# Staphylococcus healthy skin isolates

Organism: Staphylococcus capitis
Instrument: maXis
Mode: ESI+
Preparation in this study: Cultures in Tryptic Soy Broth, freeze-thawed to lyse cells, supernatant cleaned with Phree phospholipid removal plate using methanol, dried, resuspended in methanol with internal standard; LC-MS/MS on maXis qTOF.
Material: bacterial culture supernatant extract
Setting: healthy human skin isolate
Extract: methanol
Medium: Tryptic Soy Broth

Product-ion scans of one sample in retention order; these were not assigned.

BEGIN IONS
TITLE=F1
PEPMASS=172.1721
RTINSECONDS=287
172.169 100
132.103 22
106.967 18
130.086 17
125.988 14
END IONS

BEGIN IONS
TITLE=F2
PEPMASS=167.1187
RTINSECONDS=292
167.120 100
139.126 16
144.995 15
120.086 14
143.998 12
131.041 7
121.072 5
END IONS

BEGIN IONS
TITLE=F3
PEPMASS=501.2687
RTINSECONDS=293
136.078 100
383.231 43
286.174 37
375.190 37
229.155 28
326.157 27
184.132 24
245.114 21
246.096 20
250.117 20
END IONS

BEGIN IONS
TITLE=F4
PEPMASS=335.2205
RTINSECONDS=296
335.219 100
318.224 15
264.117 13
295.154 12
167.058 12
273.080 11
265.119 11
115.044 10
251.006 10
312.965 10
END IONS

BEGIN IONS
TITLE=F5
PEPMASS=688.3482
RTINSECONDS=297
326.207 100
268.069 48
211.141 36
335.149 36
363.144 35
573.273 26
183.150 21
460.202 16
250.062 16
336.148 15
END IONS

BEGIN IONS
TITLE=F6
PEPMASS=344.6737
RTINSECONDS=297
335.150 100
116.071 95
268.078 34
211.143 17
336.155 13
183.143 12
269.081 11
212.099 10
240.092 10
194.115 10
END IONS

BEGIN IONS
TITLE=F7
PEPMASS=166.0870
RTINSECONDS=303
166.087 100
84.958 51
164.075 39
144.000 37
125.984 35
139.122 35
123.092 33
162.014 31
150.946 24
125.969 20
END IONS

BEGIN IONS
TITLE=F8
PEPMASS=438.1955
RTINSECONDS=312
438.195 100
303.119 7
281.236 6
211.143 4
211.118 4
336.094 4
345.740 4
219.056 4
187.152 4
86.097 3
END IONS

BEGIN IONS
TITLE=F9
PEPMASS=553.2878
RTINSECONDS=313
230.116 100
139.084 92
231.116 39
416.214 39
383.840 38
119.089 35
536.252 33
415.183 32
437.196 32
230.051 27
END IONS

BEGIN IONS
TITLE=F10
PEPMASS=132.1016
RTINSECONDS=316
132.104 100
86.097 49
116.073 18
90.904 11
END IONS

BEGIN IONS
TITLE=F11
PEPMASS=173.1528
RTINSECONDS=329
173.153 100
101.097 21
81.070 19
156.110 18
128.109 16
154.093 14
88.015 13
86.096 12
101.053 11
135.994 10
END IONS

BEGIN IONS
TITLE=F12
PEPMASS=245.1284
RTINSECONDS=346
245.130 100
227.195 20
218.132 17
121.082 15
END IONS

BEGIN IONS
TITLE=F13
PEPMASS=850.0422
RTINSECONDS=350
808.005 100
850.050 73
808.992 28
655.994 18
543.974 16
429.953 16
451.941 14
248.150 14
258.126 14
314.180 14
END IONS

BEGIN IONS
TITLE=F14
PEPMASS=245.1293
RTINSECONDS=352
245.129 100
211.169 21
98.060 19
133.064 18
169.116 17
130.022 15
243.236 14
124.085 8
END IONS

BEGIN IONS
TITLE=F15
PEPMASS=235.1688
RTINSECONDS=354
235.170 100
220.105 12
END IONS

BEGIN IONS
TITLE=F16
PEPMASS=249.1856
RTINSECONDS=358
213.132 100
209.079 46
END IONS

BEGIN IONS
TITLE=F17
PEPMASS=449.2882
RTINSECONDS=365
449.285 100
123.115 6
407.151 6
407.942 5
202.083 5
292.024 4
353.144 4
161.094 4
234.060 4
393.115 4
END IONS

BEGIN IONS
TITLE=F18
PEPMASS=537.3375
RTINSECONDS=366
215.135 100
86.097 78
187.137 68
263.202 60
277.180 55
370.194 55
293.173 53
487.188 47
312.154 46
302.168 45
END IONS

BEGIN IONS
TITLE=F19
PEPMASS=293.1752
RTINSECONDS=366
237.113 100
293.179 53
238.113 11
161.094 11
181.047 10
161.071 10
221.115 10
101.055 8
195.104 7
278.179 7
END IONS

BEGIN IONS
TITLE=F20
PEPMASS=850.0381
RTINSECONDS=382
808.009 100
359.951 21
809.000 21
360.133 20
675.965 20
247.078 18
620.971 16
283.039 15
215.136 14
808.904 14
END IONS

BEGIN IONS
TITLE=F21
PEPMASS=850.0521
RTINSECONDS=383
808.003 100
850.057 50
808.940 13
809.010 13
583.965 12
328.974 11
319.929 11
246.919 10
361.918 10
299.929 9
END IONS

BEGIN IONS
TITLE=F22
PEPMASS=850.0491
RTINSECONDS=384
808.001 100
675.987 26
809.000 17
391.952 14
808.919 12
563.924 11
239.952 10
248.908 9
622.036 9
258.965 8
END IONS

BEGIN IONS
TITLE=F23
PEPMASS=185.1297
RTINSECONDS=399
185.129 100
140.989 37
117.976 26
167.113 23
132.965 20
179.983 5
END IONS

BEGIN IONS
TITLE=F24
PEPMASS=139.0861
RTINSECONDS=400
139.086 100
109.067 14
END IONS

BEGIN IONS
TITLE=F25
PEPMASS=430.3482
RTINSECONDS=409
430.354 100
341.303 44
412.345 20
369.308 17
370.300 15
165.094 14
369.254 13
337.336 11
169.005 8
109.097 8
END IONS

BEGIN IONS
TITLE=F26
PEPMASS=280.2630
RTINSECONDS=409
264.248 100
263.233 94
179.181 85
137.089 65
147.118 55
142.128 53
231.022 53
246.235 53
193.168 50
95.085 49
END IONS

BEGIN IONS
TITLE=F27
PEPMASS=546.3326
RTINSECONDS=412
487.296 100
375.168 62
488.300 31
263.047 27
319.107 23
431.232 18
376.174 12
264.051 8
432.234 7
320.107 5
END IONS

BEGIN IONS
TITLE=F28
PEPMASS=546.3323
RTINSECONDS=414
375.170 100
487.295 92
431.233 60
488.297 41
319.104 30
263.048 29
376.176 20
264.045 15
432.233 12
489.306 12
END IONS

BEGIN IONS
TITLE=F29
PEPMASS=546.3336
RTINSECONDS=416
375.169 100
487.303 71
431.238 60
263.045 54
376.175 41
319.115 41
488.324 21
488.300 19
153.139 15
183.068 15
END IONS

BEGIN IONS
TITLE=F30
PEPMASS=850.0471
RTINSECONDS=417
807.996 100
850.049 69
808.981 30
809.022 24
412.220 16
655.950 12
515.969 11
543.975 11
586.930 10
380.235 9
END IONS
